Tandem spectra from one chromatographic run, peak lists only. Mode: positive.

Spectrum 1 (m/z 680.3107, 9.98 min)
680.3110 481
637.2936 302
610.2650 199
609.2615 999
466.1349 122
465.1320 957
438.1445 216
421.1436 128
412.1567 320
364.0721 125

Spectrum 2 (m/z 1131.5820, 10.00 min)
1131.5830 855
913.4966 304
912.4935 999
841.4426 450
525.2413 253
502.2249 340
501.2177 194
484.2144 570
465.1316 220
412.1568 512

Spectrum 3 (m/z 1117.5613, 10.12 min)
1117.5690 999
919.7336 225
912.4942 489
898.4814 574
841.4420 243
827.4321 325
525.2421 263
502.2258 306
484.2144 500
412.1566 456

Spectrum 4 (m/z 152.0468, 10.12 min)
115.9641 45
112.0870 48
112.0179 303
111.0203 999
110.0714 58
100.0143 47
97.0096 85
89.0019 49
88.0043 184

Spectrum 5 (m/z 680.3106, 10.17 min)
680.3105 477
637.2930 338
610.2646 183
609.2613 999
466.1347 131
465.1319 993
438.1444 219
421.1422 122
412.1567 355
364.0713 117

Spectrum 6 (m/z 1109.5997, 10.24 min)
912.4947 532
894.4833 465
680.3104 908
637.2924 314
609.2604 999
501.2175 579
484.2147 289
483.2070 251
465.1319 680
412.1572 538

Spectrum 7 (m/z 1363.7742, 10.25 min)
1363.7677 999
912.4943 183
841.4426 183
769.3855 116
697.3127 104
525.2415 134
502.2249 190
501.2173 84
484.2139 229
412.1567 174

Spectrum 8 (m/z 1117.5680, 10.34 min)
1117.5706 999
912.4938 427
899.4808 214
898.4800 744
897.5039 295
841.4399 203
827.4302 412
502.2251 304
484.2143 424
412.1573 451

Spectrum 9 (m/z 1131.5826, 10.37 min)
1131.5826 828
913.4962 342
912.4937 999
841.4429 454
525.2410 254
502.2249 343
501.2176 182
484.2144 545
465.1317 200
412.1568 468

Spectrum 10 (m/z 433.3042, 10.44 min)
415.2942 195
414.2909 999
396.2803 194
216.1127 331
215.1110 504
214.1074 441
183.1211 151
182.1177 130
171.1210 161
170.1178 158

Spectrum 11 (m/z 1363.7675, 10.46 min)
1363.7688 999
912.4932 170
841.4422 156
769.3858 93
697.3142 82
525.2413 115
502.2249 168
484.2146 253
430.1669 69
412.1571 225

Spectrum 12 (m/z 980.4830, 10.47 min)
980.4780 249
913.4960 260
912.4943 999
841.4438 383
697.3104 131
525.2419 200
502.2256 271
501.2171 184
484.2141 415
412.1578 334

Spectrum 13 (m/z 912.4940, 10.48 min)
912.4941 860
869.4750 249
842.4462 237
841.4432 707
525.2413 285
502.2248 734
501.2175 478
484.2143 999
430.1675 343
412.1569 888

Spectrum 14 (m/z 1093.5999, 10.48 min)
897.5007 283
896.4990 999
878.4871 674
680.3110 578
664.3140 243
609.2593 302
607.2456 299
499.2024 242
465.1320 439
438.1442 519

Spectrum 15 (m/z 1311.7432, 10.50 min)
913.4968 317
912.4935 999
894.4843 360
869.4761 267
841.4421 682
525.2395 269
502.2250 358
501.2175 441
484.2138 559
412.1572 483

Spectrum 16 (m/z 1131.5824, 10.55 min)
1131.5824 804
913.4966 311
912.4937 999
841.4430 494
769.3861 226
525.2413 301
502.2248 422
501.2176 215
484.2142 579
412.1569 504

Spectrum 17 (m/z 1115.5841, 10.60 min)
1115.5861 999
897.5007 208
896.4969 866
825.4483 566
650.3224 194
609.2996 408
502.2236 203
484.2172 262
465.1325 188
412.1571 325

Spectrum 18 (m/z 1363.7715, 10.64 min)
1363.7679 999
935.4819 78
912.4939 177
841.4427 161
769.3846 110
697.3130 85
525.2415 111
502.2250 145
484.2143 225
412.1569 186

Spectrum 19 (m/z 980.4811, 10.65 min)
980.4821 270
913.4983 286
912.4940 999
841.4432 387
525.2408 273
502.2242 319
501.2172 164
484.2145 610
430.1676 192
412.1568 421

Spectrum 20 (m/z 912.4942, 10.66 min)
912.4937 820
869.4753 240
842.4456 264
841.4427 692
525.2411 280
502.2247 748
501.2176 429
484.2144 999
430.1675 311
412.1570 885

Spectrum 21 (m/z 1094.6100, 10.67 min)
897.5005 818
896.5000 577
879.4906 549
878.4872 539
680.3096 638
609.2603 470
465.1320 718
438.1440 639
412.1564 396
198.1127 999

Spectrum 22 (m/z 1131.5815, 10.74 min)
1131.5850 708
913.4976 341
912.4942 999
841.4433 426
525.2413 232
502.2251 325
501.2175 168
484.2147 508
465.1323 170
412.1569 383

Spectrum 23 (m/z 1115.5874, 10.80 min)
1115.5857 999
897.5020 252
896.4995 962
839.4269 171
825.4492 545
609.2982 377
484.2140 219
465.1322 233
412.1568 358
309.2794 212

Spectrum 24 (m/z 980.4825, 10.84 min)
980.4811 218
913.4960 256
912.4940 999
841.4450 416
525.2415 266
502.2252 333
501.2167 222
484.2140 599
430.1680 169
412.1570 445

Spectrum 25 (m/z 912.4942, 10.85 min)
912.4940 781
869.4750 233
842.4460 212
841.4432 662
525.2413 282
502.2249 750
501.2175 444
484.2143 999
430.1674 309
412.1570 897

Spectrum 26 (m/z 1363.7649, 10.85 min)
1363.7688 999
935.4840 96
912.4940 149
841.4434 177
769.3865 97
697.3130 81
525.2419 109
502.2247 154
484.2144 254
412.1571 196

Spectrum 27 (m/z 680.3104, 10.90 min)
680.3109 497
637.2936 299
610.2676 191
609.2618 999
466.1356 124
465.1324 884
448.1284 121
438.1466 174
421.1409 109
412.1569 306

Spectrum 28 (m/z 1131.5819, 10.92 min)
1131.5836 550
913.4968 302
912.4940 999
869.4751 138
841.4434 387
525.2410 180
502.2251 256
501.2175 154
484.2146 379
412.1570 313

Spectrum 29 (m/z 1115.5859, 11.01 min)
1115.5868 996
897.4998 229
896.4982 999
825.4482 553
650.3223 201
609.2986 366
502.2248 186
484.2151 291
465.1330 234
412.1569 341

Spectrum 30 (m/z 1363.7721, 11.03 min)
1363.7686 999
935.4817 76
912.4937 161
841.4424 137
769.3846 75
697.3137 60
525.2416 84
502.2253 112
484.2145 156
412.1570 139

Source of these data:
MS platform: Q Exactive
Run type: standard
Extract: ethyl acetate
Method: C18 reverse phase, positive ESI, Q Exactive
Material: altertoxin II
Data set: Chemical and Genetic Fungal Diversity
